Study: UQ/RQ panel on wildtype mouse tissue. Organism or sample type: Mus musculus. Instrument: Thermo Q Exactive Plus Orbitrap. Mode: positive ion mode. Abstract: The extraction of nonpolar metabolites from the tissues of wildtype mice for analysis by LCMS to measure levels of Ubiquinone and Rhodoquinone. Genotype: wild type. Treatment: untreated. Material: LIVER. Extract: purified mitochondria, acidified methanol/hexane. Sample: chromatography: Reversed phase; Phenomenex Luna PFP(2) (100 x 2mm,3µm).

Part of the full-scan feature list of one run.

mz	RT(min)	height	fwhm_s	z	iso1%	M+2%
695.6	6.45	2.3e4	3	-	-	-
602.6	6.45	1.7e4	6	-	-	-
794.7	6.45	1.7e4	5	1	81	-
630.6	6.46	5.8e4	7	-	-	-
738.5	6.46	1.8e4	7	-	-	-
902.8	6.46	1.6e4	9	-	-	-
849.8	6.46	1.4e4	2	-	-	-
794.7	6.47	1.9e4	4	1	73	-
616.6	6.48	3.2e4	18	-	-	-
698.7	6.48	2.5e4	3	-	-	-
683.6	6.48	2.2e4	5	1	33	-
618.6	6.48	2.2e4	15	1	48	-
704.5	6.48	1.8e4	4	-	-	-
641.6	6.49	7.3e4	4	-	-	-
670.6	6.49	4.2e4	24	-	-	-
952.8	6.49	3.9e4	4	-	-	-
631.6	6.49	2.4e4	6	-	-	-
609.6	6.49	1.6e4	4	-	-	-
744.6	6.49	1.5e4	6	-	-	-
816.7	6.49	1.4e4	15	-	-	-
624.6	6.51	2.8e4	10	-	-	-
641.6	6.52	7.2e4	12	-	-	-
682.6	6.52	5.8e4	31	1	43	16
694.6	6.52	5.4e4	10	1	54	-
628.5	6.52	4.6e4	15	1	33	-
610.2	6.52	2.6e4	17	-	-	-
608.6	6.52	2.5e4	5	-	-	-
653.6	6.52	1.9e4	16	-	-	-
667.6	6.53	4.7e4	6	-	-	-
654.6	6.53	4.2e4	10	-	-	-
702.4	6.53	3.3e4	28	1	40	-
618.6	6.53	1.9e4	6	-	-	-
951.8	6.54	9.3e4	11	-	-	-
636.6	6.55	3.3e4	4	-	-	-
602.6	6.55	1.8e4	14	-	-	-
630.6	6.56	8.8e4	7	-	-	-
652.6	6.56	4.1e4	11	-	-	-
608.6	6.56	2.1e4	7	-	-	-
704.5	6.56	1.8e4	12	-	-	-
987.7	6.57	2.6e4	9	1	82	-
659.5	6.57	1.8e4	76	-	-	-
738.5	6.57	1.6e4	3	-	-	-
648.6	6.58	7.9e4	23	1	49	-
952.8	6.58	5.9e4	11	-	-	-
943.7	6.58	4.6e4	9	-	-	-
851.7	6.58	2.0e4	6	-	-	-
674.5	6.58	1.4e4	24	-	-	-
971.7	6.59	1.0e5	15	-	-	-
860.8	6.59	2.8e4	4	-	-	-
760.6	6.59	1.8e4	7	-	-	-
703.5	6.59	1.3e4	6	-	-	-
978.9	6.60	2.6e4	20	-	-	-
667.6	6.61	6.0e4	5	-	-	-
694.6	6.61	5.2e4	7	-	-	-
766.5	6.61	3.5e4	8	-	-	-
622.6	6.61	3.1e4	26	-	-	-
683.6	6.61	2.3e4	2	-	-	-
955.8	6.62	9.4e4	17	1	73	-
644.5	6.62	3.8e4	11	-	-	-
905.8	6.62	3.7e4	7	-	-	-
652.6	6.62	3.1e4	3	-	-	-
775.6	6.62	1.4e4	17	-	-	-
972.7	6.63	6.1e4	15	-	-	-
887.8	6.63	3.3e4	7	1	74	-
611.6	6.63	2.9e4	4	-	-	-
624.6	6.63	2.7e4	7	-	-	-
656.5	6.63	1.6e4	18	-	-	-
979.9	6.63	1.6e4	19	-	-	-
801.6	6.63	1.3e4	4	-	-	-
603.5	6.64	1.0e5	10	-	-	-
612.6	6.64	7.2e4	14	1	43	-
860.8	6.64	6.2e4	3	1	63	-
881.7	6.64	6.0e4	12	1	71	-
907.7	6.64	5.5e4	15	1	67	-
880.6	6.64	4.7e4	19	-	-	-
688.5	6.64	3.0e4	10	-	-	-
915.7	6.64	2.3e4	4	-	-	-
630.6	6.65	1.0e5	8	1	40	-
865.7	6.65	5.2e4	7	1	82	-
610.2	6.65	2.9e4	5	-	-	-
855.7	6.65	2.3e4	7	-	-	-
857.7	6.65	1.5e4	10	-	-	-
951.8	6.66	8.2e4	6	-	-	-
886.8	6.66	5.0e4	8	-	-	-
953.8	6.66	2.1e4	12	-	-	-
623.6	6.66	1.4e4	6	-	-	-
766.5	6.67	2.8e4	2	-	-	-
834.8	6.67	2.7e4	7	1	64	-
839.7	6.68	2.5e4	7	1	55	-
684.6	6.68	1.3e4	4	-	-	-
610.6	6.69	7.9e4	8	-	-	-
616.6	6.69	3.3e4	22	-	-	-
665.6	6.69	2.5e4	35	-	-	-
915.7	6.70	2.1e4	5	-	-	-
629.5	6.70	1.6e4	15	-	-	-
760.6	6.70	1.5e4	9	-	-	-
804.7	6.71	3.6e4	3	-	-	-
874.8	6.71	2.7e4	9	-	-	-
905.8	6.71	2.4e4	2	-	-	-
618.6	6.71	2.1e4	11	1	53	-
604.6	6.72	3.1e4	21	1	37	-
683.6	6.72	2.6e4	16	-	-	-
612.6	6.73	7.1e4	5	-	-	-
636.6	6.73	4.2e4	15	1	57	-
610.2	6.73	2.4e4	2	-	-	-
662.6	6.73	1.4e4	26	-	-	-
976.8	6.74	7.1e4	6	1	78	-
997.8	6.74	3.8e4	6	1	59	21
652.6	6.74	3.6e4	10	1	47	-
766.5	6.74	3.4e4	11	-	-	-
943.7	6.74	3.0e4	10	-	-	-
788.9	6.74	1.6e4	23	1	64	-
848.8	6.74	1.4e4	6	-	-	-
609.6	6.74	1.4e4	7	-	-	-
630.6	6.75	8.1e4	3	1	40	-
804.7	6.75	5.0e4	4	1	62	24
981.8	6.75	4.7e4	9	1	68	-
778.7	6.75	3.3e4	4	1	45	-
624.6	6.75	2.6e4	6	-	-	-
716.5	6.75	2.2e4	4	-	-	-
655.6	6.75	1.7e4	6	1	42	-
610.2	6.77	2.3e4	4	-	-	-
687.5	6.77	1.4e4	9	-	-	-
950.8	6.78	5.7e4	3	-	-	-
738.5	6.78	1.5e4	7	-	-	-
653.6	6.78	1.3e4	9	-	-	-
623.6	6.78	1.3e4	4	-	-	-
778.7	6.79	4.6e4	5	1	68	-
848.8	6.79	4.0e4	3	-	-	-
648.6	6.80	5.1e4	3	-	-	-
938.7	6.80	3.1e4	2	-	-	-
716.6	6.80	2.2e4	4	-	-	-
858.6	6.80	1.5e4	6	-	-	-
681.5	6.81	3.7e4	3	-	-	-
853.7	6.82	9.5e4	4	-	-	-
990.7	6.82	1.8e4	15	1	77	-
612.6	6.83	6.2e4	5	-	-	-
963.7	6.83	5.3e4	9	-	-	-
610.2	6.83	2.6e4	14	-	-	-
618.6	6.83	2.2e4	7	-	-	-
611.7	6.83	1.4e4	4	-	-	-
629.5	6.84	1.7e4	10	-	-	-
928.8	6.86	4.2e4	9	1	57	-
910.7	6.86	3.7e4	33	-	-	-
624.6	6.86	2.2e4	4	-	-	-
612.6	6.87	6.6e4	6	-	-	-
964.7	6.87	4.5e4	12	1	81	-
938.7	6.87	4.3e4	4	-	-	-
600.5	6.87	3.5e4	10	-	-	-
766.5	6.87	3.5e4	6	-	-	-
688.5	6.87	3.3e4	11	-	-	-
927.8	6.87	3.1e4	12	-	-	-
940.7	6.87	2.6e4	17	-	-	-
702.5	6.87	2.0e4	6	-	-	-
791.6	6.87	1.8e4	103	-	-	-
776.6	6.87	1.6e4	79	-	-	-
647.5	6.87	1.6e4	72	-	-	-
639.4	6.87	1.6e4	13	-	-	-
700.5	6.87	1.5e4	7	-	-	-
761.6	6.87	1.5e4	4	-	-	-
656.5	6.87	1.5e4	15	-	-	-
601.5	6.88	5.3e4	7	1	19	-
877.8	6.88	4.6e4	4	-	-	-
683.4	6.88	1.5e4	6	-	-	-
602.5	6.89	2.2e4	7	-	-	-
613.6	6.90	2.6e4	4	-	-	-
618.6	6.90	2.1e4	2	-	-	-
930.8	6.90	1.5e4	9	-	-	-
675.5	6.90	1.4e4	4	-	-	-
703.5	6.90	1.3e4	25	-	-	-
667.6	6.91	5.5e4	4	-	-	-
704.5	6.91	2.1e4	87	-	-	-
956.9	6.91	1.4e4	9	-	-	-
937.7	6.94	7.1e4	19	1	69	-
915.7	6.94	2.3e4	10	-	-	-
833.6	6.94	1.6e4	8	-	-	-
856.2	6.94	1.3e4	9	-	-	-
667.6	6.95	7.5e4	4	-	-	-
853.2	6.95	2.9e4	8	-	-	-
688.5	6.95	2.9e4	4	-	-	-
959.8	6.96	1.4e4	10	-	-	-
883.3	6.96	1.3e4	7	-	-	-
931.8	6.97	9.2e4	16	1	61	-
827.7	6.97	7.0e4	9	1	60	-
668.6	6.97	5.3e4	2	-	-	-
656.5	6.97	1.4e4	15	-	-	-
871.7	6.98	8.1e4	12	-	-	-
843.7	6.98	7.1e4	7	1	56	17
822.8	6.98	4.7e4	6	1	57	-
943.7	6.98	3.5e4	10	-	-	-
855.2	6.98	2.8e4	9	-	-	-
854.2	6.98	2.6e4	9	-	-	-
702.4	6.98	2.5e4	9	-	-	-
914.7	6.98	2.5e4	12	-	-	-
652.6	6.98	2.4e4	7	1	57	-
874.3	6.98	2.0e4	9	1	88	-
633.6	6.98	1.9e4	30	-	-	-
651.6	6.98	1.5e4	8	-	-	-
799.6	6.98	1.4e4	10	-	-	-
929.7	6.98	1.4e4	29	1	83	-
